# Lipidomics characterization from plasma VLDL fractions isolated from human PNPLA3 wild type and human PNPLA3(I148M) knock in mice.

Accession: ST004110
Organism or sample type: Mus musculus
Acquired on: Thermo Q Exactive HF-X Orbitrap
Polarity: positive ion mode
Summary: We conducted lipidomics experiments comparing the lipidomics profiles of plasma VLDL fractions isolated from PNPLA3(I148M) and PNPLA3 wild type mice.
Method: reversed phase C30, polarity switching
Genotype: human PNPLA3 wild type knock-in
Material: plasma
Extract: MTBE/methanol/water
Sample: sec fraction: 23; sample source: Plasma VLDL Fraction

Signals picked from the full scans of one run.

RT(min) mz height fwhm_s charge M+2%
22.66 204.160 1.7e5 14 - -
22.66 457.277 1.6e5 16 - -
22.66 229.105 1.5e5 14 - -
22.66 341.157 1.4e5 17 - -
22.68 1007.865 3.4e5 20 - -
22.68 765.720 1.8e5 19 - -
22.68 329.193 1.6e5 12 - -
22.68 757.693 1.4e5 4 - -
22.69 739.572 3.3e5 19 - -
22.69 766.718 2.3e5 20 - -
22.69 483.272 2.1e5 18 - -
22.69 705.591 2.0e5 16 - -
22.69 337.234 1.6e5 13 - -
22.69 297.167 1.4e5 7 - -
22.69 211.144 1.3e5 4 - -
22.71 942.886 6.1e5 6 1 -
22.71 376.319 5.3e5 21 - -
22.71 213.110 3.6e5 21 - -
22.71 390.298 2.6e5 21 - -
22.71 221.101 2.3e5 19 - -
22.71 409.198 1.8e5 19 - -
22.71 990.869 1.6e5 10 - -
22.71 466.377 1.6e5 10 - -
22.71 409.372 1.5e5 9 - -
22.71 769.692 1.5e5 11 - -
22.71 360.324 1.5e5 12 - -
22.72 299.110 4.7e5 18 - -
22.72 341.266 4.4e5 19 - -
22.72 443.183 4.1e5 19 - -
22.72 350.266 4.1e5 21 - -
22.72 409.312 3.7e5 19 - -
22.72 685.436 3.5e5 19 - -
22.72 1071.061 2.4e5 34 - -
22.72 220.106 2.0e5 11 - -
22.72 345.188 1.7e5 22 - -
22.72 295.151 1.4e5 6 - -
22.72 213.171 1.3e5 7 - -
22.74 1021.100 1.6e5 21 - -
22.75 914.854 5.6e5 6 1 -
22.75 785.689 2.8e5 65 - -
22.75 248.187 2.1e5 228 - -
22.75 1071.940 1.6e5 17 - -
22.75 561.572 1.4e5 19 - -
22.77 364.342 4.3e5 65 - -
22.77 294.155 3.4e5 13 - -
22.77 1042.028 2.5e5 20 - -
22.77 869.793 1.9e5 4 - -
22.77 261.196 1.7e5 26 - -
22.77 251.125 1.5e5 19 - -
22.77 240.145 1.4e5 16 - -
22.77 252.181 1.4e5 7 - -
22.78 336.326 5.5e5 13 - -
22.78 521.505 3.6e5 116 - -
22.78 219.086 3.3e5 12 - -
22.78 591.569 2.9e5 10 - -
22.78 279.158 2.6e5 11 - -
22.78 211.169 2.4e5 5 - -
22.78 310.310 2.1e5 21 - -
22.78 687.661 1.9e5 5 - -
22.78 306.300 1.7e5 11 - -
22.80 231.159 5.8e5 11 - -
22.80 419.315 5.2e5 8 - -
22.80 306.272 5.1e5 14 - -
22.80 201.164 4.9e5 6 - -
22.80 227.212 4.2e5 18 - -
22.80 278.269 4.0e5 11 - -
22.80 723.512 3.8e5 10 1 -
22.80 224.789 3.3e5 11 - -
22.80 371.315 3.2e5 8 - -
22.80 222.171 2.7e5 11 - -
22.80 307.249 2.6e5 89 - -
22.80 340.332 2.4e5 208 - -
22.80 368.316 2.1e5 10 - -
22.80 269.211 1.9e5 11 - -
22.80 477.478 1.9e5 34 - -
22.80 217.120 1.7e5 21 - -
22.80 919.881 1.7e5 7 - -
22.80 212.195 1.7e5 9 - -
22.81 213.196 6.2e5 217 - -
22.81 304.249 6.1e5 186 - -
22.81 244.214 5.8e5 5 - -
22.81 217.195 5.6e5 6 - -
22.81 270.243 5.2e5 68 - -
22.81 261.242 5.0e5 11 - -
22.81 261.258 4.5e5 5 - -
22.81 679.634 4.1e5 11 - -
22.81 313.288 4.0e5 6 - -
22.81 245.226 4.0e5 4 - -
22.81 205.195 3.8e5 5 - -
22.81 638.628 3.5e5 6 - -
22.81 279.093 3.4e5 107 - -
22.81 637.625 3.4e5 13 - -
22.81 363.310 3.3e5 94 - -
22.81 332.149 3.3e5 13 - -
22.81 450.337 3.1e5 8 - -
22.81 313.996 3.0e5 85 - -
22.81 421.352 2.9e5 17 - -
22.81 360.181 2.6e5 9 - -
22.81 221.226 2.6e5 5 - -
22.81 533.541 2.6e5 18 - -
22.81 673.697 2.4e5 74 - -
22.81 329.245 2.4e5 11 - -
22.81 667.663 2.4e5 17 - -
22.81 1025.989 2.3e5 5 - -
22.81 381.340 2.2e5 13 - -
22.81 481.444 2.2e5 8 - -
22.81 361.033 2.2e5 24 - -
22.81 283.187 2.1e5 34 - -
22.81 972.896 2.1e5 11 - -
22.81 278.160 2.0e5 76 - -
22.81 321.264 1.9e5 49 - -
22.81 563.534 1.9e5 11 - -
22.81 619.598 1.9e5 6 - -
22.81 432.281 1.9e5 78 - -
22.81 717.726 1.7e5 8 - -
22.81 255.218 1.6e5 22 - -
22.81 440.385 1.6e5 9 - -
22.81 240.153 1.5e5 16 - -
22.82 271.227 4.7e5 21 - -
22.82 354.337 3.8e5 13 - -
22.82 420.332 3.2e5 12 - -
22.82 658.651 3.1e5 5 - -
22.82 509.475 3.0e5 11 - -
22.82 285.258 2.9e5 5 - -
22.82 995.987 2.9e5 5 1 -
22.82 207.211 2.6e5 5 - -
22.82 299.273 2.5e5 3 - -
22.82 213.087 2.5e5 105 - -
22.82 256.227 2.3e5 6 - -
22.82 371.102 1.8e5 9 - -
22.82 446.342 1.8e5 10 - -
22.82 245.161 1.8e5 25 - -
22.82 438.336 1.7e5 5 - -
22.84 960.896 5.9e5 10 - -
22.84 493.474 4.2e5 55 - -
22.84 388.254 2.6e5 141 - -
22.84 408.332 2.1e5 78 - -
22.84 343.154 2.1e5 8 - -
22.84 674.621 2.0e5 17 - -
22.84 242.125 1.9e5 6 - -
22.84 277.202 1.9e5 32 - -
22.84 466.406 1.7e5 7 - -
22.84 214.217 1.7e5 11 - -
22.84 207.149 1.7e5 14 - -
22.84 222.135 1.6e5 33 - -
22.85 474.390 6.5e5 258 - -
22.85 961.897 5.9e5 9 1 -
22.85 336.311 5.1e5 14 - -
22.85 209.154 4.0e5 45 - -
22.85 384.347 2.8e5 12 - -
22.85 425.366 2.7e5 99 - -
22.85 214.180 2.3e5 72 - -
22.85 537.506 2.3e5 18 - -
22.85 716.631 2.1e5 11 - -
22.85 328.285 1.8e5 10 - -
22.85 327.301 1.6e5 20 - -
22.85 316.260 1.6e5 6 - -
22.87 344.228 3.9e5 135 - -
22.87 565.557 3.6e5 9 - -
22.87 673.590 2.7e5 6 - -
22.87 210.099 2.2e5 203 - -
22.87 452.358 2.1e5 60 - -
22.87 364.305 1.9e5 8 - -
22.87 453.325 1.9e5 11 - -
22.87 791.690 1.7e5 32 - -
22.88 894.849 4.9e5 7 1 -
22.88 946.880 3.3e5 6 - -
22.88 212.139 2.0e5 29 - -
22.88 843.778 1.9e5 4 - -
22.90 359.167 3.9e5 218 - -
22.90 909.861 2.0e5 3 - -
22.90 771.672 1.9e5 9 - -
22.90 258.156 1.7e5 21 - -
22.90 309.153 1.6e5 4 - -
22.91 992.903 3.9e5 6 1 31
22.91 895.809 2.6e5 5 - -
22.91 430.364 1.8e5 34 - -
22.91 571.462 1.7e5 30 - -
22.91 829.799 1.4e5 8 - -
22.91 325.260 1.3e5 5 - -
22.93 215.176 2.5e5 145 - -
22.93 859.761 2.5e5 4 - -
22.93 814.715 1.8e5 6 - -
22.93 313.198 1.3e5 10 - -
22.94 249.156 1.5e5 10 - -
22.94 272.186 1.2e5 7 - -
22.96 378.321 1.8e5 8 - -
22.96 276.157 1.4e5 4 - -
22.96 208.170 1.2e5 7 - -
22.97 310.235 6.7e5 145 - -
22.97 309.203 1.7e5 5 - -
22.97 209.165 1.6e5 41 - -
22.97 232.166 1.2e5 5 - -
22.97 285.192 1.2e5 7 - -
22.98 357.152 1.8e5 13 - -
22.98 740.703 1.4e5 5 - -
22.98 275.147 1.4e5 5 - -
22.98 533.541 1.4e5 5 - -
22.98 365.155 1.3e5 14 - -
23.00 414.270 1.7e5 14 - -
23.00 249.133 1.5e5 13 - -
23.01 406.329 4.1e5 145 - -
23.01 686.439 1.8e5 7 - -
23.01 765.720 1.8e5 11 - -
23.01 469.393 1.6e5 15 - -
23.01 1126.121 1.5e5 8 - -
23.01 204.124 1.5e5 9 - -
23.01 453.398 1.4e5 11 - -
23.03 337.104 4.2e5 73 - -
23.03 878.855 2.9e5 10 1 -
23.03 267.143 1.6e5 22 - -
23.03 499.404 1.5e5 13 - -
23.06 747.524 4.7e5 57 - -
23.06 966.886 4.6e5 7 - -
23.06 986.908 3.7e5 9 1 -
23.06 875.755 2.0e5 16 - -
23.06 859.762 1.9e5 25 - -
23.06 279.144 1.8e5 20 - -
23.06 876.801 1.5e5 5 - -
23.06 701.729 1.2e5 8 - -
23.07 320.146 1.6e5 6 - -
23.07 211.144 1.2e5 6 - -
23.09 769.693 1.7e5 11 - -
23.09 466.376 1.6e5 23 - -
23.09 288.253 1.6e5 7 - -
23.09 222.171 1.5e5 5 - -
23.09 311.208 1.5e5 7 - -
23.09 757.693 1.3e5 12 - -
23.10 967.884 5.5e5 12 1 32
23.10 965.037 1.5e5 8 - -
23.10 904.870 1.4e5 6 - -
23.10 447.345 1.3e5 9 - -
23.12 923.841 2.0e5 7 - -
23.12 852.838 1.9e5 5 - -
23.12 993.068 1.9e5 17 1 -
23.12 304.121 1.9e5 14 - -
23.12 335.978 1.6e5 25 - -
23.12 228.146 1.5e5 14 - -
23.12 453.326 1.3e5 8 - -
23.13 390.298 3.0e5 50 - -
23.13 263.082 2.3e5 147 - -
23.13 970.916 2.3e5 5 - -
23.13 668.618 2.0e5 15 - -
23.13 327.178 1.6e5 29 - -
23.14 323.183 1.5e5 12 - -
23.14 241.155 1.5e5 9 - -
23.16 254.094 5.3e5 243 - -
23.16 279.106 3.7e5 240 - -
23.16 961.898 2.7e5 8 - -
23.16 212.176 1.9e5 27 - -
23.16 1021.100 1.7e5 34 - -
23.16 224.790 1.6e5 17 - -
23.16 329.157 1.6e5 46 - -
23.16 254.161 1.5e5 15 - -
23.16 496.385 1.4e5 10 - -
23.16 357.189 1.3e5 5 - -
23.16 250.130 1.3e5 11 - -
23.17 305.158 1.4e5 35 - -
23.19 945.905 3.6e5 15 1 -
23.19 801.495 1.6e5 13 - -
23.19 325.260 1.5e5 17 - -
23.20 406.293 2.0e5 140 - -
23.20 297.192 1.3e5 11 - -
23.22 942.887 1.8e5 6 - -
23.22 619.601 1.8e5 11 - -
23.22 357.152 1.7e5 12 - -
23.22 765.720 1.5e5 13 - -
23.22 211.169 1.3e5 6 - -
23.23 944.901 5.7e5 8 - -
23.23 217.120 1.6e5 35 - -
23.23 272.186 1.5e5 26 - -
23.23 563.534 1.2e5 11 - -
23.23 245.161 1.2e5 13 - -
23.23 361.233 1.2e5 7 - -
23.23 509.475 1.2e5 6 - -
23.25 948.898 2.3e5 14 1 -
23.25 1126.122 1.6e5 5 - -
23.25 302.234 1.4e5 9 - -
23.25 323.219 1.2e5 6 - -
23.25 270.156 1.2e5 4 - -
23.26 964.912 3.2e5 34 - -
23.26 897.825 2.9e5 11 1 -
23.28 213.171 2.0e5 29 - -
23.28 875.755 1.9e5 16 - -
23.28 293.172 1.3e5 11 - -
23.31 279.158 1.4e5 12 - -
23.32 740.701 1.7e5 20 - -
23.32 235.118 1.5e5 19 - -
23.32 499.404 1.5e5 20 - -
23.33 744.675 1.9e5 31 - -
23.33 421.365 1.3e5 9 - -
23.35 370.355 2.2e5 6 - -
23.35 874.786 2.2e5 10 - -
23.35 286.134 1.5e5 5 - -
23.35 299.220 1.2e5 13 - -
23.37 263.187 1.6e5 26 - -
23.37 1071.940 1.5e5 27 - -
23.37 323.244 1.3e5 8 - -
23.37 295.151 1.2e5 14 - -
23.38 229.105 1.9e5 101 - -
23.38 252.181 1.4e5 20 - -
23.38 414.270 1.4e5 10 - -
23.40 593.588 2.5e5 3 - -
23.40 743.678 1.7e5 33 - -
23.40 339.214 1.3e5 12 - -
23.41 922.880 2.2e5 5 - -
23.41 871.809 2.1e5 6 - -
23.41 969.889 1.7e5 10 - -
23.41 252.145 1.3e5 10 - -
23.41 311.208 1.3e5 18 - -
23.41 226.155 1.3e5 13 - -
23.42 453.326 1.2e5 8 - -
23.44 283.224 3.2e5 147 - -
23.44 571.462 2.3e5 4 - -
23.44 233.101 1.7e5 13 - -
23.44 496.385 1.6e5 7 - -
23.44 669.628 1.6e5 61 - -
23.44 264.181 1.5e5 20 - -
23.44 276.157 1.5e5 21 - -
23.44 965.036 1.4e5 21 - -
23.44 310.112 1.2e5 17 - -
23.44 210.104 1.2e5 5 - -
23.46 212.159 1.6e5 19 - -
23.47 231.120 2.1e5 144 - -
23.47 518.260 2.0e5 129 - -
23.47 332.149 1.7e5 65 - -
23.47 271.177 1.7e5 42 - -
23.47 240.145 1.5e5 37 - -
23.47 706.594 1.4e5 10 - -
23.47 325.260 1.3e5 11 - -
23.47 254.161 1.2e5 6 - -
23.48 392.313 4.1e5 145 - -
23.48 227.100 3.7e5 147 - -
23.48 425.287 3.1e5 145 - -
23.48 483.272 2.6e5 91 - -
23.48 542.427 2.3e5 165 - -
23.48 524.367 2.0e5 38 - -
23.48 275.147 1.9e5 74 - -
23.48 293.172 1.6e5 8 - -
23.48 222.171 1.4e5 15 - -
23.50 374.303 4.7e5 145 - -
23.50 453.398 1.8e5 25 - -
23.50 725.688 1.5e5 5 - -
23.50 293.197 1.5e5 43 - -
23.50 228.146 1.5e5 12 - -
23.51 906.886 2.0e5 10 - -
23.51 378.321 1.9e5 20 - -
23.51 309.154 1.5e5 28 - -
23.51 341.230 1.4e5 46 - -
23.51 277.202 1.4e5 8 - -
23.54 962.912 2.0e5 12 - -
23.54 269.122 1.4e5 11 - -
23.54 320.146 1.3e5 6 - -
23.56 786.685 5.1e5 136 - -
23.56 1071.062 2.2e5 137 - -
23.56 279.158 1.8e5 16 - -
23.56 215.139 1.5e5 9 - -
23.57 322.272 1.4e5 14 - -
23.59 743.678 1.7e5 13 - -
23.59 257.136 1.7e5 100 - -
23.59 225.207 1.5e5 32 - -
23.59 349.283 1.4e5 8 - -
23.60 946.918 5.4e5 9 1 32
23.60 986.890 3.2e5 130 - -
23.60 327.178 1.6e5 39 - -
23.60 252.181 1.6e5 7 - -
23.60 477.478 1.5e5 52 - -
23.60 281.234 1.4e5 32 - -
23.60 689.644 1.2e5 5 - -
23.62 339.139 4.4e5 156 - -
23.62 1127.124 1.5e5 26 - -
23.62 365.155 1.3e5 16 - -
23.62 351.214 1.2e5 5 - -
23.62 256.227 1.2e5 8 - -
23.63 224.791 1.7e5 27 - -
23.63 258.156 1.5e5 24 - -
23.65 420.332 1.7e5 10 - -
23.65 830.711 1.5e5 12 - -
23.65 354.285 1.3e5 14 - -
23.66 549.538 1.5e5 17 - -
23.66 357.152 1.4e5 16 - -
23.68 409.312 3.7e5 145 - -
23.68 295.151 1.8e5 12 - -
23.68 224.150 1.7e5 39 - -
23.68 874.787 1.5e5 4 - -
23.68 313.198 1.4e5 44 - -
23.68 201.123 1.4e5 21 - -
23.69 785.688 2.6e5 146 - -
23.69 240.108 1.9e5 103 - -
23.69 880.870 1.6e5 4 - -
23.69 263.112 1.5e5 14 - -
23.69 222.171 1.4e5 6 - -
23.69 270.156 1.4e5 17 - -
23.69 969.889 1.3e5 6 - -
23.71 722.590 5.7e5 133 - -
23.71 413.266 4.7e5 145 - -
23.71 350.266 3.9e5 147 - -
23.71 216.146 1.6e5 9 - -
23.71 815.717 1.6e5 30 - -
23.71 251.125 1.6e5 18 - -
